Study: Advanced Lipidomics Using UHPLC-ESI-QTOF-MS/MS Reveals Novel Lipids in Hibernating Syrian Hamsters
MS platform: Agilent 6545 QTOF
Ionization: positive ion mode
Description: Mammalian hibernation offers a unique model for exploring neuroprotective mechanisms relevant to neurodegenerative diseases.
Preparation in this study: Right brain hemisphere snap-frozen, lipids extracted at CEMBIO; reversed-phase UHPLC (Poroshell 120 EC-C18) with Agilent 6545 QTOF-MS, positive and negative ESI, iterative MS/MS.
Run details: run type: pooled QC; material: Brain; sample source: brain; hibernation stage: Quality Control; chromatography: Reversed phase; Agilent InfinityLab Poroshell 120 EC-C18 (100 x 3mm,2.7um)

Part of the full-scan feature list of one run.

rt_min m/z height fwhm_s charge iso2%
0.75 191.040 8.0e3 3 - -
0.75 284.972 6.9e3 4 - -
0.75 112.896 6.6e3 3 - -
0.75 152.022 5.7e3 4 - -
0.75 265.212 5.1e3 3 - -
0.75 169.059 5.1e3 4 - -
0.75 432.281 5.0e3 7 - -
0.75 215.964 4.9e3 4 - -
0.75 104.992 4.0e3 3 - -
0.75 148.035 4.0e3 3 - -
0.75 166.951 3.9e3 3 - -
0.75 164.008 3.7e3 3 - -
0.75 176.008 3.5e3 4 - -
0.75 209.987 3.2e3 4 - -
0.75 114.893 2.9e3 3 - -
0.75 268.998 2.8e3 3 - -
0.75 140.069 2.6e3 7 - -
0.75 160.034 2.4e3 3 - -
0.75 202.969 2.4e3 3 - -
0.75 108.012 2.4e3 4 - -
0.75 296.066 2.0e3 7 - -
0.75 120.966 1.9e3 3 - -
0.75 367.157 1.9e3 4 - -
0.75 282.049 1.6e3 4 - -
0.75 503.334 1.4e3 5 - -
0.75 322.055 1.0e3 4 - -
0.75 268.104 1.0e3 6 - -
0.77 343.245 8.7e3 4 - -
0.77 316.921 8.0e3 4 - -
0.77 300.946 7.3e3 4 - -
0.77 231.939 6.1e3 6 - -
0.77 175.002 5.9e3 5 - -
0.77 218.943 5.6e3 4 - -
0.77 165.967 4.9e3 4 - -
0.77 179.983 4.7e3 4 - -
0.77 234.917 4.7e3 3 - -
0.77 174.129 3.8e3 4 - -
0.77 200.068 3.8e3 6 - -
0.77 191.983 3.6e3 4 - -
0.77 138.938 3.6e3 4 - -
0.77 159.028 3.4e3 4 - -
0.77 181.962 3.3e3 3 - -
0.77 245.954 2.8e3 5 - -
0.77 151.951 2.8e3 3 - -
0.77 556.442 2.7e3 8 1 -
0.77 193.983 2.7e3 5 - -
0.77 382.950 2.6e3 4 - -
0.77 276.905 2.4e3 5 - -
0.77 140.052 1.9e3 3 - -
0.77 210.894 1.7e3 5 - -
0.77 261.928 1.7e3 5 - -
0.77 180.003 1.5e3 4 - -
0.77 214.956 1.4e3 4 - -
0.77 547.360 1.4e3 4 - -
0.77 223.973 1.4e3 5 - -
0.77 110.035 1.3e3 4 - -
0.77 313.942 1.2e3 3 - -
0.77 241.966 1.2e3 4 - -
0.77 533.345 9.8e2 5 - -
0.77 119.036 9.5e2 8 - -
0.77 445.292 9.0e2 6 - -
0.77 463.267 9.0e2 5 - -
0.77 591.387 8.5e2 6 - -
0.79 208.013 6.6e3 3 - -
0.79 108.945 4.3e3 7 - -
0.79 192.040 3.8e3 3 - -
0.79 247.913 3.6e3 6 - -
0.79 209.956 2.4e3 6 - -
0.79 195.978 2.2e3 5 - -
0.79 160.902 2.2e3 17 - -
0.79 491.300 1.5e3 6 - -
0.79 288.925 1.2e3 5 - -
0.79 329.916 1.1e3 6 - -
0.79 226.867 1.1e3 4 - -
0.79 272.186 1.1e3 4 - -
0.79 239.085 1.0e3 7 - -
0.79 233.937 1.0e3 5 - -
0.79 459.306 9.0e2 15 - -
0.79 443.357 8.2e2 5 - -
0.79 110.943 7.9e2 4 - -
0.79 106.050 7.6e2 4 - -
0.79 485.286 7.5e2 14 - -
0.80 241.998 4.0e3 3 - -
0.80 176.876 3.2e3 8 - -
0.80 188.070 3.0e3 4 - -
0.80 298.993 3.0e3 8 - -
0.80 103.055 2.5e3 4 - -
0.80 226.024 2.4e3 3 - -
0.80 336.949 2.4e3 8 - -
0.80 320.975 1.9e3 23 - -
0.80 196.877 1.5e3 10 - -
0.80 378.215 1.4e3 7 - -
0.80 212.852 1.3e3 6 - -
0.80 226.180 1.2e3 5 - -
0.80 260.068 9.8e2 5 - -
0.80 178.874 7.8e2 9 - -
0.82 166.086 8.0e3 5 1 -
0.82 241.105 1.9e3 5 - -
0.82 262.083 1.9e3 6 - -
0.82 493.183 1.6e3 5 - -
0.82 475.173 1.4e3 4 - -
0.82 461.158 1.3e3 5 - -
0.82 447.177 1.2e3 6 - -
0.82 109.076 1.2e3 6 - -
0.82 107.050 1.1e3 6 - -
0.82 150.056 1.1e3 4 - -
0.82 325.187 1.1e3 4 - -
0.82 225.016 1.0e3 32 - -
0.82 265.131 9.5e2 8 - -
0.82 329.102 8.9e2 4 - -
0.82 480.211 8.5e2 5 - -
0.82 192.171 8.3e2 6 - -
0.82 509.179 7.9e2 6 - -
0.84 222.029 7.0e3 9 - -
0.84 331.117 5.9e3 4 - -
0.84 293.161 5.4e3 4 - -
0.84 351.214 3.4e3 5 1 -
0.84 477.188 2.2e3 8 1 -
0.84 459.178 1.9e3 6 1 -
0.84 445.162 1.8e3 6 - -
0.84 429.167 1.6e3 9 - -
0.84 479.202 1.2e3 6 - -
0.84 327.140 1.0e3 10 - -
0.84 244.010 1.0e3 5 - -
0.84 192.124 9.6e2 8 - -
0.84 457.163 7.5e2 4 - -
0.85 206.056 4.3e3 17 - -
0.85 431.183 1.6e3 9 - -
0.85 199.085 1.2e3 7 - -
0.85 415.188 1.1e3 8 - -
0.85 260.197 1.1e3 14 - -
0.85 441.189 1.0e3 13 - -
0.85 213.075 9.5e2 11 - -
0.85 462.197 8.0e2 10 - -
0.87 203.148 4.8e3 11 - -
0.87 178.108 1.6e3 14 - -
0.87 455.203 1.4e3 5 - -
0.87 463.208 1.4e3 8 - -
0.87 292.195 1.3e3 8 - -
0.87 125.000 1.2e3 16 - -
0.87 443.183 1.1e3 9 - -
0.87 277.176 1.1e3 11 - -
0.87 369.132 1.0e3 7 - -
0.87 331.178 8.8e2 4 - -
0.89 555.363 2.9e3 4 - -
0.89 189.134 2.9e3 14 - -
0.89 439.208 1.7e3 8 - -
0.89 511.397 1.6e3 150 - -
0.89 301.218 1.1e3 12 - -
0.89 391.190 1.1e3 7 - -
0.89 389.231 1.1e3 12 - -
0.89 335.223 1.1e3 13 - -
0.89 413.172 1.1e3 12 - -
0.89 407.184 1.1e3 6 - -
0.89 292.197 7.9e2 17 - -
0.90 144.102 4.4e3 17 - -
0.90 161.129 3.6e3 17 - -
0.90 228.196 3.1e3 6 - -
0.90 461.193 2.9e3 10 - -
0.90 298.178 2.0e3 4 - -
0.90 318.276 1.6e3 4 - -
0.90 453.189 1.6e3 10 1 -
0.90 447.213 1.1e3 11 - -
0.90 341.210 9.7e2 14 - -
0.90 359.220 9.3e2 17 - -
0.92 445.199 3.0e3 8 1 -
0.92 429.204 2.5e3 8 1 -
0.92 365.232 2.2e3 11 1 -
0.92 481.290 1.6e3 8 1 -
0.92 423.216 1.4e3 11 1 -
0.92 399.192 1.1e3 9 - -
0.92 405.225 1.1e3 20 - -
0.92 463.279 9.6e2 13 - -
0.92 231.171 8.4e2 7 - -
0.92 443.343 8.3e2 58 - -
0.94 485.358 8.8e3 4 - -
0.94 421.198 3.8e3 7 1 -
0.94 243.183 3.4e3 3 2 -
0.94 437.194 2.8e3 9 1 -
0.94 417.275 1.7e3 8 - -
0.94 397.177 1.3e3 8 - -
0.94 435.178 1.2e3 9 - -
0.94 433.271 1.1e3 11 - -
0.94 449.265 1.1e3 8 - -
0.94 391.247 1.1e3 5 - -
0.94 302.196 1.0e3 7 - -
0.94 427.188 9.8e2 7 - -
0.94 425.265 9.3e2 7 - -
0.94 149.100 8.9e2 47 - -
0.94 418.277 8.3e2 6 - -
0.94 416.264 7.6e2 7 - -
0.95 127.039 2.0e3 24 - -
0.95 457.290 1.7e3 8 - -
0.95 447.286 1.6e3 8 - -
0.95 423.213 1.4e3 9 1 -
0.95 371.224 1.0e3 7 - -
0.95 197.101 8.5e2 19 - -
0.95 186.078 7.9e2 22 - -
0.97 158.092 1.9e3 27 - -
0.97 439.280 1.5e3 9 - -
